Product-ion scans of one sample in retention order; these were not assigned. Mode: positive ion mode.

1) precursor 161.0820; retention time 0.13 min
  78.931;216
  84.960;125
  90.948;88
  91.949;32
  96.942;91
  113.964;308
  114.966;515
  116.974;103
  119.957;999
  131.974;177
  132.969;188
  132.977;196
  137.968;321
  137.986;164
  142.962;102
  150.980;121

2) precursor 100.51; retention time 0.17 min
  76.934;35
  88.005;41
  89.002;999
  98.008;701

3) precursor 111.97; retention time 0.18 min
  88.005;77
  88.953;116
  89.002;999
  97.010;58
  98.008;692
  107.013;60
  111.969;49

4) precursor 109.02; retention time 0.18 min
  77.002;41
  86.007;999
  88.005;66
  89.002;39
  95.012;169
  97.010;78

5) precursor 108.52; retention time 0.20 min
  77.002;51
  85.007;134
  85.946;42
  86.007;999
  88.005;449
  88.953;40
  95.012;192
  97.010;367

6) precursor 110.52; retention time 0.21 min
  77.999;71
  87.005;999
  88.005;211
  90.948;40
  96.010;133
  97.010;163

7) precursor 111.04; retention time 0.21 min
  79.018;55
  87.005;118
  88.005;999
  97.010;765
  106.015;35

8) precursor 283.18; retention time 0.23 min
  89.060;999
  133.086;650
  177.112;220

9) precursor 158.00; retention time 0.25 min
  78.998;54
  97.008;279
  102.091;69
  106.992;415
  111.969;357
  125.003;999
  129.979;155

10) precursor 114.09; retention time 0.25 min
  90.948;999
  108.958;159
  114.092;400

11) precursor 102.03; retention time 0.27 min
  78.997;58
  79.018;999
  84.045;37
  88.024;525
  90.001;179
  91.001;41
  97.008;827
  99.006;65

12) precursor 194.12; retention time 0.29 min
  82.934;21
  107.049;13
  113.964;18
  135.044;207
  141.970;106
  142.978;129
  147.956;16
  170.973;398
  188.925;99
  194.117;999

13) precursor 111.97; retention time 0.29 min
  88.953;999
  89.002;715
  98.008;671
  106.963;212
  111.969;459

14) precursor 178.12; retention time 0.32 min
  88.022;81
  88.969;19
  91.055;46
  113.964;31
  119.049;237
  129.953;23
  131.974;29
  147.964;21
  154.941;26
  167.974;27
  170.924;23
  172.952;110
  178.122;999

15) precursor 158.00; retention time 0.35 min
  78.998;54
  88.952;31
  97.008;309
  102.092;64
  106.992;421
  111.969;403
  125.003;999
  129.979;179
  139.964;47

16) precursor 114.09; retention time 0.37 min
  79.055;30
  90.948;999
  108.958;199
  114.091;551

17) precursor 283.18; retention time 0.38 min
  89.060;999
  133.086;661
  177.112;213
  259.894;38

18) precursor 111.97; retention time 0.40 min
  88.005;43
  88.953;999
  89.002;520
  97.011;38
  98.008;450
  101.906;39
  106.963;148
  107.002;42
  111.968;322

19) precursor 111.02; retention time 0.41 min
  79.018;159
  87.005;242
  88.005;999
  97.010;842
  106.015;48

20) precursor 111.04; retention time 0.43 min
  79.018;135
  83.050;49
  87.004;145
  88.005;999
  93.070;43
  97.010;838
  106.015;48

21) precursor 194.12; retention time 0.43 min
  135.044;204
  141.970;88
  142.978;97
  152.962;19
  156.957;20
  170.913;21
  170.973;476
  188.925;66
  194.117;999

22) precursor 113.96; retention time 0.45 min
  79.055;35
  90.948;999
  108.958;180
  113.964;317

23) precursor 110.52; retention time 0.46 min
  83.061;32
  87.004;999
  88.005;109
  90.948;31
  96.009;126
  97.010;103

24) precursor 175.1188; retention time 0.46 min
  87.045;27
  112.087;41
  114.103;14
  115.087;14
  116.071;428
  130.097;143
  157.108;40
  158.092;189
  175.119;999

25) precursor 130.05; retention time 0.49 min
  84.045;999
  84.081;316
  130.050;195

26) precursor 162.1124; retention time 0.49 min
  85.029;24
  87.044;9
  98.060;126
  102.055;18
  102.092;29
  103.039;119
  116.071;88
  144.065;55
  162.112;999

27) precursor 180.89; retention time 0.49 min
  119.058;28
  130.874;17
  140.068;17
  157.819;19
  171.906;19
  180.892;999

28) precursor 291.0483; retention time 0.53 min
  159.028;953
  160.133;185
  164.920;62
  170.970;232
  174.039;53
  175.001;999
  180.895;34
  222.904;33
  273.108;142
  291.048;549

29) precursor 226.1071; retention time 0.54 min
  85.029;10
  85.065;44
  96.045;141
  101.060;5
  126.055;17
  140.034;15
  161.992;10
  180.102;88
  209.091;19
  220.980;10
  226.107;999

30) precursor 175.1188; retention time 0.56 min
  112.076;15
  112.087;47
  114.103;15
  115.087;18
  116.071;413
  118.086;14
  129.102;25
  130.097;164
  157.108;43
  158.092;184
  175.119;999

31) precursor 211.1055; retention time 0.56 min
  80.949;29
  87.045;15
  94.066;70
  96.045;20
  129.843;15
  134.030;30
  142.035;194
  147.003;19
  150.089;485
  151.085;36
  152.042;19
  160.045;193
  165.051;125
  166.084;108
  167.080;16
  183.062;132
  188.040;136
  193.009;31
  193.061;21
  194.042;133
  194.080;25
  204.038;17
  206.051;206
  211.103;999

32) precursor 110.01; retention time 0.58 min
  82.014;122
  82.066;32
  86.993;434
  87.004;55
  100.025;592
  105.004;999

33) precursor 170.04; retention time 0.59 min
  82.990;428
  107.960;69
  110.984;669
  128.019;69
  129.020;136
  134.060;96
  146.993;67
  152.032;528
  152.070;999

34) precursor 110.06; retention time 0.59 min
  82.014;136
  86.993;439
  100.025;508
  105.004;830
  110.060;999

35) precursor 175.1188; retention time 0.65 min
  84.960;26
  87.044;19
  100.991;18
  103.024;33
  112.076;28
  112.087;39
  116.071;419
  118.086;27
  121.035;13
  129.074;19
  129.102;36
  130.097;162
  147.050;91
  157.108;39
  158.092;189
  165.007;30
  165.061;42
  175.119;999

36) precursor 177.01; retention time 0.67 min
  84.960;32
  100.991;60
  105.022;47
  112.991;36
  119.002;62
  120.066;44
  128.951;44
  131.002;268
  131.019;111
  133.017;56
  149.012;999
  149.047;97
  150.991;56
  159.014;39
  159.076;45
  160.080;123
  167.023;343
  167.058;45
  177.008;216

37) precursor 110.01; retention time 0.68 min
  82.014;160
  86.993;512
  100.025;608
  105.004;999

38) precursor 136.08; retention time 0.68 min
  91.055;999
  118.065;46
  119.049;679
  131.019;53

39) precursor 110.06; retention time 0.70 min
  82.014;96
  86.993;385
  87.004;69
  100.025;579
  105.004;999
  110.060;913

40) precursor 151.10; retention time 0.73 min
  82.014;62
  86.993;82
  89.060;633
  100.025;363
  105.004;195
  105.057;38
  110.009;105
  118.035;119
  123.014;36
  128.019;999
  134.035;35
  146.030;171

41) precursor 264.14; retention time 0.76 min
  86.097;58
  131.058;41
  132.101;31
  182.117;63
  200.128;479
  210.111;32
  218.138;262
  228.123;483
  235.996;40
  246.133;999

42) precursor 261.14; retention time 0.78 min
  86.097;999
  148.060;330
  149.023;51
  261.144;249

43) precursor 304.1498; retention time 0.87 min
  86.097;366
  118.087;293
  120.066;50
  129.103;99
  134.045;38
  141.066;117
  143.118;999
  148.061;36
  157.133;602
  159.076;386
  171.113;495
  173.092;50
  175.108;45
  185.128;359
  187.071;459
  187.108;88
  187.145;134
  201.123;94
  215.139;55
  222.076;37
  233.114;55
  240.088;32
  286.142;36
  286.176;106
  304.149;55

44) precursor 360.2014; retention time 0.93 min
  89.060;135
  120.081;312
  133.086;122
  166.086;924
  177.113;58
  195.122;999

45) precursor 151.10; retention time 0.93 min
  82.014;59
  86.993;58
  89.060;615
  100.025;361
  105.004;186
  105.056;42
  107.070;31
  110.009;86
  118.035;110
  123.014;33
  128.019;999
  134.035;35
  146.030;176

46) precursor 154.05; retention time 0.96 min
  116.966;124
  126.055;42
  130.982;723
  154.050;999

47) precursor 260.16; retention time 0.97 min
  83.061;58
  84.045;86
  86.097;427
  129.066;52
  129.103;98
  130.050;66
  132.102;135
  143.118;307
  147.077;63
  147.112;105
  157.133;203
  171.112;172
  185.128;83
  196.144;79
  197.128;487
  214.107;183
  214.143;53
  242.067;62
  242.150;999
  243.134;528

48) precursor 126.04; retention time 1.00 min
  84.960;999
  91.023;36
  102.949;38
  102.971;214
  104.031;46
  113.036;65
  120.981;88
  126.044;120

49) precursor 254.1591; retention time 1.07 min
  87.045;167
  103.039;166
  133.086;32
  163.096;467
  184.993;31
  191.091;216
  208.096;47
  209.102;999
  254.159;144

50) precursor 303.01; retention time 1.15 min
  186.090;85
  206.029;32
  221.059;170
  223.056;999
  303.012;110

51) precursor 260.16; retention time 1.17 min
  83.061;83
  84.045;116
  85.066;102
  86.097;341
  101.072;74
  129.066;60
  129.103;94
  130.050;222
  132.102;245
  143.118;797
  147.113;62
  171.113;388
  197.128;401
  214.107;922
  214.144;102
  242.150;999
  243.134;570

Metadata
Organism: Homo sapiens
MS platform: Q Exactive
This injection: material: feces; method: Q Exactive
Dataset: AMG SeedGrant
Repository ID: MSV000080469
